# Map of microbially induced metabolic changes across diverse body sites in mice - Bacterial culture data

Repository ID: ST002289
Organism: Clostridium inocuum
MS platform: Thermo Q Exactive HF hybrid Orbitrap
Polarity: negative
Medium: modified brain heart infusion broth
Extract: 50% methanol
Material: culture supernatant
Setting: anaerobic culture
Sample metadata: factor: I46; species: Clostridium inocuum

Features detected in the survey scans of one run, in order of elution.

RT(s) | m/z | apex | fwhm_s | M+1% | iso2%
44 | 236.816 | 1.0e5 | 4 | - | -
44 | 235.819 | 7.7e4 | 4 | - | -
44 | 253.793 | 4.1e4 | 4 | - | -
44 | 232.824 | 3.6e4 | 4 | - | -
44 | 139.001 | 3.1e4 | 4 | - | -
44 | 163.897 | 2.9e4 | 4 | - | -
44 | 334.744 | 2.4e4 | 3 | 33 | -
44 | 115.944 | 2.4e4 | 6 | - | -
44 | 121.004 | 2.4e4 | 2 | - | -
44 | 237.816 | 2.4e4 | 4 | - | -
44 | 205.885 | 2.1e4 | 3 | - | -
44 | 119.907 | 1.8e4 | 4 | - | -
44 | 144.955 | 1.5e4 | 6 | - | -
44 | 219.832 | 1.4e4 | 7 | - | -
44 | 269.787 | 1.3e4 | 3 | - | -
44 | 198.863 | 8.6e4 | 4 | - | -
44 | 187.941 | 8.5e4 | 7 | - | -
44 | 194.905 | 5.9e4 | 4 | - | -
44 | 245.848 | 5.3e4 | 4 | 7 | -
44 | 273.901 | 4.7e4 | 4 | - | -
44 | 202.856 | 4.1e4 | 5 | - | -
44 | 100.952 | 3.8e4 | 5 | - | -
44 | 205.914 | 3.3e4 | 3 | - | -
44 | 307.879 | 2.1e4 | 6 | 18 | -
44 | 300.783 | 2.0e4 | 4 | 26 | -
44 | 242.853 | 1.9e4 | 6 | - | -
44 | 106.986 | 1.7e4 | 3 | - | -
44 | 131.944 | 1.4e4 | 4 | - | -
44 | 220.813 | 1.3e4 | 4 | - | -
44 | 218.816 | 1.2e4 | 4 | - | -
45 | 157.900 | 8.6e4 | 4 | 17 | 4
45 | 114.934 | 7.9e4 | 6 | - | -
45 | 94.004 | 7.8e4 | 5 | - | -
45 | 399.700 | 4.2e4 | 4 | - | -
45 | 118.926 | 4.1e4 | 4 | - | -
45 | 232.931 | 3.5e4 | 8 | 15 | -
45 | 176.874 | 2.1e4 | 4 | - | -
45 | 400.700 | 2.0e4 | 4 | - | -
45 | 230.868 | 2.0e4 | 6 | - | -
45 | 180.890 | 1.9e4 | 4 | - | -
45 | 229.936 | 1.9e4 | 7 | - | -
45 | 169.904 | 1.2e4 | 4 | - | -
45 | 107.993 | 1.1e4 | 3 | - | -
45 | 198.873 | 1.1e4 | 3 | - | -
46 | 316.777 | 4.5e4 | 5 | 32 | 9
46 | 226.829 | 3.8e4 | 4 | - | -
46 | 416.702 | 2.8e4 | 4 | 42 | -
46 | 186.924 | 2.5e4 | 3 | - | -
46 | 100.945 | 1.9e4 | 3 | - | -
46 | 140.931 | 1.7e4 | 3 | - | -
46 | 328.777 | 1.2e4 | 4 | - | -
47 | 217.853 | 2.4e4 | 5 | - | -
47 | 299.775 | 1.7e4 | 6 | - | -
47 | 253.911 | 1.4e4 | 3 | - | -
47 | 275.832 | 1.0e5 | 5 | - | -
47 | 185.895 | 5.4e4 | 4 | - | -
47 | 137.904 | 4.9e4 | 4 | - | -
47 | 277.830 | 4.4e4 | 5 | - | -
47 | 234.927 | 3.8e4 | 3 | - | -
47 | 185.894 | 3.6e4 | 4 | - | -
47 | 187.892 | 1.9e4 | 4 | - | -
47 | 139.903 | 1.8e4 | 4 | - | -
47 | 236.925 | 1.6e4 | 3 | - | -
47 | 214.858 | 1.1e4 | 5 | - | -
48 | 247.808 | 1.0e5 | 4 | - | -
48 | 244.003 | 8.5e4 | 3 | - | -
48 | 61.988 | 7.9e4 | 7 | - | -
48 | 178.880 | 6.3e4 | 4 | - | -
48 | 206.903 | 4.7e4 | 4 | - | -
48 | 249.807 | 4.5e4 | 4 | - | -
48 | 118.926 | 3.4e4 | 3 | - | -
48 | 129.936 | 2.9e4 | 5 | - | -
48 | 180.878 | 2.8e4 | 3 | - | -
48 | 151.947 | 2.6e4 | 5 | - | -
48 | 215.001 | 2.4e4 | 4 | - | -
48 | 160.911 | 1.9e4 | 3 | - | -
48 | 152.925 | 1.8e4 | 4 | - | -
48 | 93.009 | 1.8e4 | 5 | - | -
48 | 234.831 | 1.7e4 | 3 | - | -
48 | 190.842 | 1.7e4 | 3 | - | -
48 | 57.975 | 1.6e4 | 5 | - | -
48 | 226.799 | 1.6e4 | 5 | - | -
48 | 161.913 | 1.5e4 | 5 | - | -
48 | 154.980 | 1.4e4 | 2 | - | -
48 | 98.906 | 1.2e4 | 4 | - | -
48 | 228.797 | 1.2e4 | 5 | - | -
48 | 235.895 | 1.1e4 | 5 | - | -
49 | 224.802 | 8.9e4 | 5 | - | -
49 | 108.935 | 7.1e4 | 6 | - | -
49 | 138.019 | 5.9e4 | 3 | - | -
49 | 157.872 | 4.9e4 | 5 | - | -
49 | 157.870 | 3.6e4 | 5 | - | -
49 | 110.933 | 2.9e4 | 5 | - | -
49 | 226.801 | 2.6e4 | 5 | - | -
49 | 159.869 | 1.5e4 | 3 | - | -
50 | 318.736 | 7.5e4 | 8 | - | -
50 | 199.850 | 4.7e4 | 14 | - | -
50 | 129.055 | 2.2e4 | 4 | - | -
50 | 106.041 | 1.8e4 | 4 | - | -
50 | 178.050 | 1.6e4 | 2 | - | -
50 | 186.933 | 1.2e4 | 3 | - | -
50 | 293.175 | 1.2e4 | 4 | - | -
50 | 288.053 | 1.1e4 | 3 | - | -
50 | 158.045 | 7.7e4 | 2 | - | -
50 | 125.035 | 7.7e4 | 6 | - | -
50 | 100.926 | 6.5e4 | 8 | - | -
50 | 189.920 | 4.7e4 | 3 | - | -
50 | 187.097 | 4.7e4 | 3 | 11 | -
50 | 101.941 | 3.3e4 | 8 | - | -
50 | 225.112 | 3.1e4 | 7 | - | -
50 | 97.931 | 2.8e4 | 10 | - | -
50 | 145.931 | 2.2e4 | 5 | - | -
50 | 146.927 | 2.1e4 | 5 | - | -
50 | 297.144 | 1.9e4 | 2 | - | -
50 | 118.924 | 1.7e4 | 13 | - | -
50 | 101.924 | 1.6e4 | 9 | - | -
50 | 83.930 | 1.4e4 | 8 | - | -
50 | 235.925 | 1.3e4 | 12 | - | -
50 | 83.025 | 1.3e4 | 3 | - | -
50 | 136.051 | 1.2e4 | 11 | - | -
51 | 125.024 | 8.7e4 | 2 | - | -
51 | 117.055 | 7.2e4 | 4 | - | -
51 | 214.107 | 5.1e4 | 2 | - | -
51 | 138.055 | 4.9e4 | 3 | - | -
51 | 198.058 | 3.0e4 | 2 | - | -
51 | 124.040 | 2.5e4 | 4 | - | -
51 | 208.097 | 2.2e4 | 3 | - | -
52 | 214.144 | 2.0e4 | 5 | - | -
52 | 143.034 | 1.4e4 | 11 | - | -
53 | 235.819 | 3.9e4 | 13 | - | -
53 | 232.824 | 1.8e4 | 5 | - | -
53 | 173.081 | 1.5e4 | 8 | - | -
53 | 163.897 | 1.4e4 | 4 | - | -
53 | 269.787 | 1.3e4 | 10 | - | -
53 | 140.035 | 7.5e4 | 6 | 6 | -
53 | 110.024 | 4.9e4 | 5 | - | -
53 | 313.835 | 4.4e4 | 14 | 11 | -
53 | 214.086 | 2.6e4 | 5 | - | -
53 | 100.914 | 2.5e4 | 4 | - | -
53 | 269.044 | 2.2e4 | 8 | 20 | -
53 | 310.840 | 1.9e4 | 13 | - | -
53 | 172.040 | 1.2e4 | 9 | - | -
53 | 241.028 | 1.2e4 | 5 | - | -
53 | 330.235 | 1.1e4 | 8 | - | -
54 | 162.055 | 5.8e4 | 5 | 11 | -
54 | 84.009 | 3.6e4 | 3 | - | -
54 | 184.061 | 3.0e4 | 6 | 12 | -
54 | 146.927 | 2.2e4 | 3 | - | -
54 | 153.030 | 1.6e4 | 4 | - | -
54 | 323.097 | 1.3e4 | 2 | - | -
54 | 289.972 | 1.3e4 | 4 | - | -
54 | 261.977 | 1.2e4 | 3 | - | -
54 | 328.957 | 1.1e4 | 3 | - | -
55 | 109.029 | 5.6e4 | 3 | - | -
55 | 153.019 | 1.7e4 | 3 | - | -
55 | 305.967 | 1.7e4 | 4 | - | -
55 | 323.882 | 1.7e4 | 5 | - | -
55 | 245.006 | 1.7e4 | 3 | - | -
55 | 321.885 | 1.4e4 | 4 | - | -
55 | 114.019 | 1.3e4 | 3 | - | -
55 | 127.039 | 1.3e4 | 14 | - | -
55 | 139.944 | 1.3e4 | 9 | - | -
55 | 299.160 | 1.2e4 | 3 | - | -
55 | 246.846 | 1.2e4 | 10 | - | -
56 | 183.933 | 8.8e4 | 10 | - | -
56 | 171.027 | 7.9e4 | 3 | - | -
56 | 157.967 | 6.5e4 | 3 | - | -
56 | 329.232 | 5.6e4 | 10 | - | -
56 | 300.017 | 5.2e4 | 3 | - | -
56 | 268.079 | 5.0e4 | 3 | - | -
56 | 185.962 | 4.5e4 | 4 | - | -
56 | 128.959 | 4.1e4 | 11 | - | -
56 | 157.930 | 2.9e4 | 3 | - | -
56 | 360.933 | 2.0e4 | 3 | - | -
56 | 362.930 | 1.9e4 | 3 | - | -
56 | 368.004 | 1.3e4 | 2 | - | -
56 | 126.019 | 1.3e4 | 8 | - | -
56 | 203.964 | 1.2e4 | 3 | - | -
57 | 190.928 | 1.1e5 | 11 | 3 | 2
57 | 136.891 | 9.9e4 | 41 | - | -
57 | 146.938 | 7.7e4 | 12 | - | -
57 | 128.035 | 7.2e4 | 6 | 4 | -
57 | 197.045 | 5.4e4 | 3 | - | -
57 | 201.801 | 4.5e4 | 8 | - | -
57 | 268.115 | 2.2e4 | 4 | - | -
57 | 283.074 | 1.6e4 | 3 | - | -
57 | 130.087 | 1.3e4 | 5 | - | -
57 | 116.035 | 1.2e4 | 11 | - | -
57 | 159.065 | 1.1e4 | 5 | - | -
57 | 133.014 | 1.1e4 | 5 | - | -
57 | 300.053 | 1.1e4 | 4 | - | -
57 | 131.034 | 1.1e5 | 4 | - | -
57 | 233.048 | 5.2e4 | 5 | 7 | -
57 | 297.732 | 3.6e4 | 10 | 12 | 42
57 | 318.206 | 3.1e4 | 5 | 17 | -
57 | 172.079 | 2.5e4 | 5 | - | -
57 | 193.815 | 2.2e4 | 9 | - | -
57 | 309.144 | 2.1e4 | 6 | - | -
57 | 144.890 | 1.3e4 | 19 | - | -
57 | 102.956 | 1.1e4 | 10 | - | -
